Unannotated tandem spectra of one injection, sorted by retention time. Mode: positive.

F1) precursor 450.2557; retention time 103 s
330.2139/10000,
181.1319/4014,
227.1407/3328,
170.0631/2935,
285.0892/2656,
337.1738/2249,
450.2534/2146,
217.1288/2131,
159.0908/2102,
129.1010/2058,
228.1373/1942,
331.2174/1942,
271.1757/1840,
110.0724/1664,
112.0752/1606,
173.1367/1548,
416.2220/1445,
130.0634/1416

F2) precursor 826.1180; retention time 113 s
622.0286/10000,
188.0700/3311,
623.0295/1315,
205.0965/975,
189.0739/482,
206.0989/260,
146.0589/232

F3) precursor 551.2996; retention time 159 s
326.2073/10000,
200.1389/4790,
229.1547/4561,
86.0961/1514,
437.7365/1494,
327.2082/1478,
228.1338/905,
438.2383/901,
155.1177/848,
389.2096/781,
201.1420/601,
230.1555/542,
183.1147/506,
120.0801/500,
222.1226/469,
141.1004/327,
389.7152/325,
195.1128/313

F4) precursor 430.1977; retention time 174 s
380.6642/10000,
430.1961/6519,
310.1608/3167,
381.1651/2700,
86.0956/1277,
330.1403/1088,
287.1587/866,
381.6624/774,
316.1401/763,
368.1730/649,
205.0983/579,
215.1435/563,
270.1308/563,
311.1645/503,
365.6798/503,
98.0588/471,
116.0703/460,
84.0449/454

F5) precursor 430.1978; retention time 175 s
380.6636/10000,
381.1628/4819,
430.1976/4211,
381.6638/2646,
330.1387/1926,
316.1396/1730,
407.1974/1678,
310.1599/1293,
84.0433/1122,
260.1380/1002,
270.1331/967,
187.1100/942,
102.0522/814,
317.1392/745,
287.1635/693,
423.2017/693,
120.0829/651,
261.1283/642

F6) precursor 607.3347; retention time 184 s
230.1138/10000,
365.2189/2338,
337.2233/2251,
213.1600/1973,
231.1157/1738,
185.1648/1500,
136.0755/1016,
183.1490/999,
252.1346/943,
213.0863/803,
594.3212/793,
399.2072/770,
338.2262/674,
217.1334/671,
408.1898/639,
133.0616/618,
376.2195/602,
366.2170/536

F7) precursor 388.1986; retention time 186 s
171.1487/10000,
368.6677/9272,
369.1802/5410,
361.6688/4954,
320.1490/4438,
300.0949/3950,
346.6650/3586,
369.6729/3557,
370.1742/3464,
166.0850/3403,
297.1395/3040,
347.1710/3040,
384.6654/2676,
84.0797/2493,
386.1754/2462,
176.0778/2371,
305.1595/2371,
169.1337/2250

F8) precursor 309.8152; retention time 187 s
136.0745/10000,
91.0546/2646,
86.0949/2549,
304.1118/2063,
181.0252/2039,
84.9590/1990,
147.0410/1796,
267.1239/1602,
299.0492/1577,
247.1122/1407,
285.1143/1407,
245.1242/1383,
289.0893/1359,
264.0930/1311,
298.1492/1311,
87.0992/1262,
241.0976/1262,
184.9191/1213

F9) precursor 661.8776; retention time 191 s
245.1128/10000,
583.3240/3032,
487.2898/2107,
496.3058/2015,
397.2490/1904,
451.2292/1516,
483.7600/1498,
86.0962/1331,
404.1246/1294,
171.0767/1220,
182.0831/1220,
536.2864/1220,
345.7127/1146,
430.7062/1146,
272.1517/1127,
497.3224/1109,
517.1671/1109,
427.2872/1091

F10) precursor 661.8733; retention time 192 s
245.1129/10000,
496.3074/3652,
86.0952/2336,
397.2482/1960,
583.3260/1416,
110.0694/1406,
136.0772/1079,
244.1272/1069,
129.0977/941,
455.2678/931,
230.1095/872,
584.3151/872,
427.2701/802,
120.0773/782,
497.3167/762,
468.3112/732,
341.6778/713,
345.7119/713

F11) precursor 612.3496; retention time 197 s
344.1842/10000,
583.3283/4839,
86.0952/4570,
342.1853/4194,
199.1430/3601,
584.3307/3171,
227.1004/2930,
217.1342/2634,
199.1083/2581,
245.1162/2554,
197.1285/2312,
171.1522/2285,
455.2745/2178,
189.0879/2151,
539.8182/2151,
287.1531/1854,
200.1446/1774,
394.2621/1747

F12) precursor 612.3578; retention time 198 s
199.1440/10000,
344.1857/8047,
583.3196/6289,
245.1135/5386,
342.1847/4399,
455.2616/3477,
227.1000/3325,
584.3284/3005,
171.1469/2554,
200.1476/2468,
136.0748/2446,
101.0722/2318,
246.1328/2124,
326.1826/1866,
159.0929/1824,
86.0949/1803,
247.1274/1803,
345.1822/1760

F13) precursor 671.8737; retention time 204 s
197.1275/10000,
296.1923/9551,
169.1318/4128,
86.0951/4004,
395.2626/3633,
671.8756/3633,
129.1012/2959,
199.1438/2837,
458.8422/2114,
297.2005/1940,
389.2629/1865,
313.1256/1816,
278.1244/1791,
556.5380/1791,
583.3529/1766,
412.7386/1617,
338.1794/1592,
215.1308/1567

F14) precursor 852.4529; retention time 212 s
245.1124/10000,
226.1182/3826,
784.0820/3816,
784.4134/3394,
340.1616/3337,
783.7431/3308,
453.2421/3079,
784.7455/2378,
173.1316/2023,
786.0764/1975,
785.7516/1677,
653.3563/1102,
633.6739/1093,
86.0959/1026,
198.1226/988,
644.0062/978,
786.7642/949,
425.2496/930

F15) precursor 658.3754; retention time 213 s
245.1119/10000,
583.3248/2406,
342.1790/2356,
453.2072/2230,
576.7932/1754,
620.3340/1730,
136.0719/1704,
308.1882/1630,
421.2746/1630,
186.1244/1454,
341.6894/1454,
343.1778/1404,
169.1322/1354,
358.2175/1328,
188.1011/1304,
426.7117/1304,
584.3238/1304,
86.0982/1278

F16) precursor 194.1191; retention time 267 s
135.0439/10000,
107.0487/5571,
136.0449/1261,
84.9604/932,
108.9921/604,
94.9444/508,
108.0528/498,
114.9172/445,
178.8873/381,
103.0521/360,
110.9218/349,
130.0643/339,
76.9269/318

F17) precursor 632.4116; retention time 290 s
355.2631/10000,
356.2661/3193,
373.2732/2637,
465.2517/2491,
431.2766/1912,
447.2412/1652,
466.2566/892,
374.2768/765,
432.2799/673,
483.2609/454,
357.2686/405,
429.2285/390,
245.1528/388,
337.2534/365,
428.7708/280,
448.2521/260,
410.2602/252,
227.1407/247

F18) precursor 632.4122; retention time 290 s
355.2632/10000,
465.2536/2394,
356.2653/2239,
373.2754/2144,
431.2764/2107,
447.2409/1606,
374.2759/739,
466.2545/676,
483.2675/530,
337.2472/490,
432.2812/381,
448.2496/346,
245.1549/317,
467.2576/296,
428.2692/258,
338.2556/245,
419.2587/245,
147.1173/233

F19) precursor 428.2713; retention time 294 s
355.2625/10000,
356.2653/2515,
245.1520/751,
373.2708/665,
411.2213/511,
213.1621/493,
199.1470/445,
159.1168/439,
147.1152/411,
337.2520/387,
161.1323/348,
145.0985/324,
259.1701/321,
273.1857/303,
227.1788/296,
357.2664/266,
247.1692/262,
413.2659/262

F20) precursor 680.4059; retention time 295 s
355.2625/10000,
373.2683/3108,
356.2646/2568,
465.2543/1678,
623.9091/1407,
374.2751/1114,
632.4150/1091,
357.2747/905,
428.2714/866,
614.4073/828,
632.9211/750,
624.4242/642,
410.2477/626,
633.4062/595,
431.2740/557,
652.3942/557,
401.7595/518,
483.2783/518

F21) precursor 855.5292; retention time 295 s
465.2534/10000,
855.5297/9619,
447.2458/4744,
431.2739/2754,
466.2575/2622,
453.2589/2502,
483.2631/2229,
484.2764/1597,
448.2468/1346,
615.8663/1085,
449.2489/751,
521.2505/751,
486.9876/703,
582.2606/692,
331.1066/679,
633.8453/656,
438.2790/584,
288.9513/572

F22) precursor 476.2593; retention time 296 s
355.2614/10000,
465.2467/5859,
447.2368/3958,
356.2665/3220,
432.2811/3145,
431.2794/2235,
466.2558/1689,
245.1517/1144,
433.2834/1112,
437.2599/1059,
448.2425/984,
373.2737/941,
441.2484/823,
159.1154/759,
252.0904/706,
410.2580/684,
429.2350/684,
469.2511/674

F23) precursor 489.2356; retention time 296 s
465.2551/10000,
447.2379/7461,
431.2733/6768,
433.2382/2971,
466.2586/2360,
453.2558/2145,
411.2211/2096,
432.2811/2046,
483.2603/1980,
429.2322/1798,
80.9490/1749,
456.2498/1501,
448.2491/1387,
420.2251/1320,
393.2093/1205,
82.9453/1089,
489.2334/1072,
434.2427/1039

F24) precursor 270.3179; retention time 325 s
270.3166/10000,
186.2223/2712,
102.1257/473,
184.2042/233,
126.0873/217,
229.0471/178,
185.2061/147,
209.0217/128,
137.8225/124,
164.9189/120,
268.7429/112,
239.9697/101

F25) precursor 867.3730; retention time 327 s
453.1686/10000,
454.1733/2681,
455.1740/1704,
226.9506/512,
437.1960/512,
80.9518/496,
466.8207/488,
158.9669/456,
864.4316/400,
456.8608/392,
488.8176/384,
664.8574/376,
460.7971/368,
167.1166/344,
200.0691/344,
591.9594/336,
231.0782/328,
267.1563/320

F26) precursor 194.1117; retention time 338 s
135.0431/10000,
107.0481/6733,
136.0470/1298,
125.9628/773,
154.0739/714,
105.0444/656,
77.0299/641,
113.9421/583,
149.0733/539,
121.0256/525,
155.1675/525,
192.1400/525,
96.9368/496,
137.0515/496,
152.9548/364

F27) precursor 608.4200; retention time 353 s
357.2787/10000,
358.2839/2451,
449.2579/2089,
431.2471/1598,
467.2669/1035,
412.2753/660,
339.2676/529,
450.2555/493,
195.1363/392,
161.1303/362,
221.1514/351,
412.7740/351,
432.2556/348,
149.1310/329,
359.2864/327,
403.2720/300,
175.1472/272,
413.2431/246

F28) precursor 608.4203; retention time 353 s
357.2792/10000,
358.2819/3452,
449.2580/3101,
431.2444/2125,
467.2702/1147,
450.2578/564,
215.1761/551,
432.2543/540,
247.1684/492,
403.2631/467,
468.2705/446,
599.4095/413,
321.2585/389,
275.1999/384,
339.2695/373,
221.1519/311,
195.1390/305,
394.7651/300

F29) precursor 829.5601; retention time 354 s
437.2643/10000,
437.1944/2627,
438.2672/2375,
415.2786/1355,
438.1938/800,
439.1983/474,
829.5646/470,
439.2737/394,
455.2711/388,
416.2879/346,
433.2609/287,
435.2474/241,
757.5244/209

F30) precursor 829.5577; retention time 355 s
437.2639/10000,
437.1923/2457,
438.2661/2246,
438.1947/1042,
829.5650/911,
415.2804/764,
439.2683/652,
416.2860/413,
357.2823/313,
455.2769/268,
436.2556/210

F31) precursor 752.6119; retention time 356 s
415.2820/10000,
360.3232/4905,
416.2892/3635,
433.2913/2126,
361.3267/1190,
360.3667/936,
361.1510/841,
95.0848/809,
90.9783/778,
190.1629/714,
359.2856/667,
467.2714/619,
111.0799/603,
727.2606/555,
215.1779/540,
357.2839/540,
418.2922/540,
362.2650/524

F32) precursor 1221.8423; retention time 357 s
829.5576/10000,
437.2629/6196,
830.5619/4685,
831.5596/1749,
438.2669/1637,
825.5398/1270,
824.5457/1170,
823.5413/362,
832.5580/336,
827.5382/286,
455.2757/215,
826.5640/201

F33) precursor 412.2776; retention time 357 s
357.2787/10000,
358.2799/1833,
163.1502/1796,
195.1429/1709,
147.1196/1177,
207.1416/1158,
261.1859/1158,
177.1621/1149,
203.1801/1100,
247.1730/1062,
161.1320/984,
134.1068/936,
179.1080/917,
339.2708/917,
201.1650/908,
211.1492/888,
93.0684/830,
133.1047/801

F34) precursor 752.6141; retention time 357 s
415.2840/10000,
360.3249/6372,
416.2765/2184,
433.2947/1913,
361.3367/1837,
552.8414/783,
535.3394/693,
339.2726/677,
434.2930/677,
549.2832/617,
652.2435/617,
343.2320/602,
731.0947/587,
357.2815/572,
401.2086/572,
112.0131/557,
356.9066/527,
364.1751/527

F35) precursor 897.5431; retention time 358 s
851.5413/10000,
852.5469/5361,
853.5608/2124,
438.2600/1160,
361.2698/1078,
306.0526/931,
501.2551/915,
505.2419/866,
895.0354/817,
639.4141/768,
413.7651/751,
415.2826/751,
632.8661/751,
849.5182/751,
468.8441/670,
851.4579/670,
502.2467/637,
536.8377/637

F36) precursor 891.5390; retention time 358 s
845.5171/10000,
437.2718/5435,
495.2236/4966,
846.5366/4565,
851.5264/3896,
500.2577/3118,
415.2780/2651,
517.2496/2450,
496.2207/1448,
438.2670/1403,
618.3932/1313,
499.2391/1247,
842.5131/1247,
673.3355/1202,
107.9677/1180,
501.2617/1136,
849.5004/1136,
845.4437/1069

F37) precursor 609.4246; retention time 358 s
357.2793/10000,
449.2569/4475,
467.2686/2778,
431.2469/2681,
358.2812/1914,
450.2600/1015,
413.2341/926,
432.2430/770,
468.2709/712,
135.1173/663,
359.2918/570,
471.2747/534,
109.1001/521,
163.1491/499,
195.1380/476,
451.2594/423,
415.2838/418,
275.1964/410

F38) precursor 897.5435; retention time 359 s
851.5427/10000,
852.5399/3491,
437.2619/2322,
439.2836/1090,
438.2719/1011,
856.4920/1011,
853.5549/995,
854.5621/853,
228.9531/837,
768.0576/837,
415.2793/758,
226.9495/584,
852.2010/584,
433.2948/569,
532.7949/537,
843.8205/537,
563.2166/521,
326.2371/506

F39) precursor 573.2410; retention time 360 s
437.2694/10000,
438.2663/7168,
505.2526/2096,
449.2476/1467,
415.2788/1279,
439.2636/1153,
455.2780/1048,
379.2449/1006,
397.2621/964,
548.7117/922,
140.0689/901,
431.2363/901,
431.7488/901,
354.1782/797,
553.2166/755,
158.9675/734,
498.1894/734,
174.9556/713

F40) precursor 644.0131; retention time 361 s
437.2664/10000,
573.2501/2422,
304.9087/1777,
505.2484/1489,
440.2719/1378,
300.9006/1222,
264.9326/1089,
490.2532/1044,
439.2690/1022,
535.1927/933,
589.2009/911,
135.1132/867,
416.2935/822,
446.9086/800,
184.9733/778,
484.3315/778,
438.2025/733,
602.2045/733

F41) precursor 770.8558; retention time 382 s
437.1945/10000,
226.9499/3057,
90.9754/2195,
432.8651/1862,
368.8857/1777,
438.2010/1777,
158.9648/1583,
357.2897/1361,
493.2072/1361,
678.6733/1361,
228.9490/1333,
227.9494/1306,
82.9512/1250,
294.8661/1083,
328.3195/1055,
508.8041/1055,
395.2281/1028,
436.8964/944

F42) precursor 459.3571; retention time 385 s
459.3549/10000,
184.8868/1370,
228.2343/1163,
442.0283/882,
80.9442/863,
206.1031/788,
264.1342/751,
267.1338/751,
422.2823/694,
378.7816/657,
236.9325/638,
445.8106/619,
152.1505/563,
173.0045/544,
185.8846/525,
177.1242/488,
205.1925/469,
457.1670/450

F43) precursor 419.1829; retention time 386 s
419.1815/10000,
321.1390/1802,
128.9525/1509,
90.9795/1396,
230.0849/1329,
150.0636/1149,
349.0249/1126,
280.9073/1058,
81.0690/1014,
96.9939/991,
149.0241/946,
243.2072/856,
375.1050/833,
83.0592/811,
91.0552/811,
146.9693/811,
333.1140/811,
216.9266/766

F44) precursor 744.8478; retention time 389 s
200.9532/10000,
226.9502/1565,
472.9050/1294,
404.9175/1134,
336.9348/1118,
693.0162/958,
368.9062/751,
505.0485/735,
402.8914/703,
409.9239/703,
394.8963/687,
680.4727/687,
106.9678/655,
336.9033/655,
305.0605/639,
406.8325/623,
394.3902/527,
694.7316/527

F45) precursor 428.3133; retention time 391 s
90.9765/10000,
158.9646/5640,
324.3271/2292,
210.1908/1146,
324.2679/1011,
186.8681/876,
293.1387/787,
345.1741/696,
428.3082/584,
425.1784/517,
426.4159/517,
226.9447/472,
425.3423/472

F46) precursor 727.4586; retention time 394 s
727.4548/10000,
226.9484/4236,
477.2073/2922,
158.9639/1613,
320.8606/1476,
702.7674/1448,
723.4918/1421,
685.4284/1339,
404.9198/1202,
622.3897/1093,
456.7625/1038,
227.8793/1011,
265.1449/1011,
455.2674/1011,
388.2161/984,
216.9365/956,
252.8783/956,
393.3017/956

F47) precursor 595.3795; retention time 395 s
595.3806/10000,
200.9502/1271,
592.4162/884,
346.1223/773,
410.1053/732,
406.2297/718,
186.8790/677,
195.1063/608,
191.1846/580,
244.8821/580,
312.3027/539,
348.8967/539,
517.4002/539,
121.0259/497,
409.1504/483,
184.8849/470,
252.8783/428,
339.1546/428

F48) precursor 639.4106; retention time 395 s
639.4108/10000,
301.1419/1365,
200.9509/714,
250.8808/701,
346.7836/676,
90.9768/588,
636.1475/551,
401.2303/538,
133.9819/513,
300.2273/500,
419.2269/488,
340.8799/450,
442.9280/438,
184.8833/425,
242.9378/425,
369.1987/425,
477.1915/413,
433.3399/400

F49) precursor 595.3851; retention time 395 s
595.3801/10000,
252.8770/1863,
184.8855/1376,
190.9233/1326,
128.9523/1208,
320.8605/1158,
158.9690/923,
399.2651/755,
358.3764/721,
264.9312/688,
200.9575/671,
291.1939/604,
297.2290/604,
348.8121/604,
593.4241/604,
292.1637/554,
340.3528/554,
402.9964/554

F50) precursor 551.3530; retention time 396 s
551.3542/10000,
184.8850/1218,
153.1836/1066,
206.2060/914,
208.0998/829,
513.8116/812,
369.9597/710,
156.0795/694,
419.1622/677,
449.2820/660,
439.1915/626,
531.4507/626,
158.9673/592,
403.2352/592,
234.9612/575,
437.2684/508,
80.9522/491,
200.9501/423

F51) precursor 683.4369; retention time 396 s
683.4413/10000,
90.9741/2205,
191.0623/1252,
659.1772/1183,
104.1126/1160,
355.2610/1044,
358.1556/1021,
237.1043/975,
172.1160/928,
218.9301/928,
226.9552/905,
162.9479/859,
513.2170/812,
208.9019/742,
344.8853/696,
480.7864/696,
264.9192/673,
211.0911/649

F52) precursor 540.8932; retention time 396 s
200.9521/10000,
311.2933/2206,
184.8875/1664,
158.9644/1644,
256.2623/1234,
539.2823/1084,
256.2822/841,
87.0425/804,
185.8879/767,
268.2704/748,
336.9405/748,
226.9542/710,
264.2567/673,
109.0275/654,
268.0832/654,
284.3012/635,
158.9290/598,
475.2304/598

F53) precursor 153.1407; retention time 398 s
153.1377/10000,
112.1126/1300,
96.0792/1252,
125.1074/947

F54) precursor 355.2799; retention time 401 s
355.2831/10000,
90.9761/2294,
119.0508/2040,
78.9839/1902,
215.1754/1274,
184.8860/1157,
128.9554/1137,
184.0700/1039,
169.0905/1020,
258.1463/961,
78.0048/922,
101.0425/804,
281.0982/726,
107.0533/686,
137.0617/686,
93.0716/667,
133.0675/667,
206.1640/647

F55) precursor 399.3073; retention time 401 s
399.3076/10000,
129.0191/855,
382.3108/836,
143.0426/669,
185.0841/632,
319.2639/520

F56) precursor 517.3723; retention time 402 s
517.3737/10000,
515.3461/1346,
185.8832/983,
333.8697/983,
95.0468/940,
315.1782/854,
224.2439/833,
265.9261/833,
447.2955/790,
291.2236/769,
186.1540/748,
449.2033/705,
128.9529/684,
242.8481/684,
276.0634/662,
207.0341/555,
405.2717/534,
514.3062/513

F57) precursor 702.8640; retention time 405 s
226.9523/10000,
90.9755/2104,
362.9314/1198,
158.9598/922,
432.8665/906,
293.2983/876,
367.1107/799,
128.9520/707,
613.1554/676,
294.9346/568,
366.9422/568,
618.3795/568,
498.3575/553,
184.0742/538,
218.9222/538,
401.2242/522,
547.3550/522,
644.0241/522

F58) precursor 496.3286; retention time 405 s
90.9756/10000,
226.9501/9028,
158.9650/8203,
227.9504/970,
323.1527/847,
307.1495/759,
494.3315/759,
110.0704/706,
128.9897/670,
184.8850/670,
333.9073/670,
385.2687/670,
216.9256/652,
363.3256/652,
184.0627/635,
224.8912/600,
252.9088/600,
226.8993/582

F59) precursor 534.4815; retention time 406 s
531.3839/10000,
532.3907/4219,
532.3520/1816,
249.1920/1688,
200.9490/1381,
250.1807/1329,
524.3407/1305,
524.8680/1279,
238.1716/1023,
242.8426/1023,
263.9205/997,
279.1193/997,
91.9796/972,
257.2643/972,
264.8601/972,
307.1839/972,
411.2014/972,
534.4880/921

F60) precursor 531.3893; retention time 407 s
531.3892/10000,
90.9773/2052,
158.9613/1873,
226.9506/1792,
256.2628/1026,
270.2511/863,
258.9083/749,
240.2352/700,
429.2823/700,
120.9866/668,
285.2177/651,
368.1891/651,
282.2783/635,
210.0550/603,
287.1100/603,
346.7855/570,
217.0571/537,
200.9510/521

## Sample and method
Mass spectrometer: maXis
Study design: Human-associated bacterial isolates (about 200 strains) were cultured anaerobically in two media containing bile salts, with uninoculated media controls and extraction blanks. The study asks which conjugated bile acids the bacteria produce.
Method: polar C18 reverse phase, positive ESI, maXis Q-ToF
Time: 72 h anaerobic incubation
Run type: medium control
Medium: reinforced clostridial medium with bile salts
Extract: methanol
Strain: Clostridiales sp. F0540
Data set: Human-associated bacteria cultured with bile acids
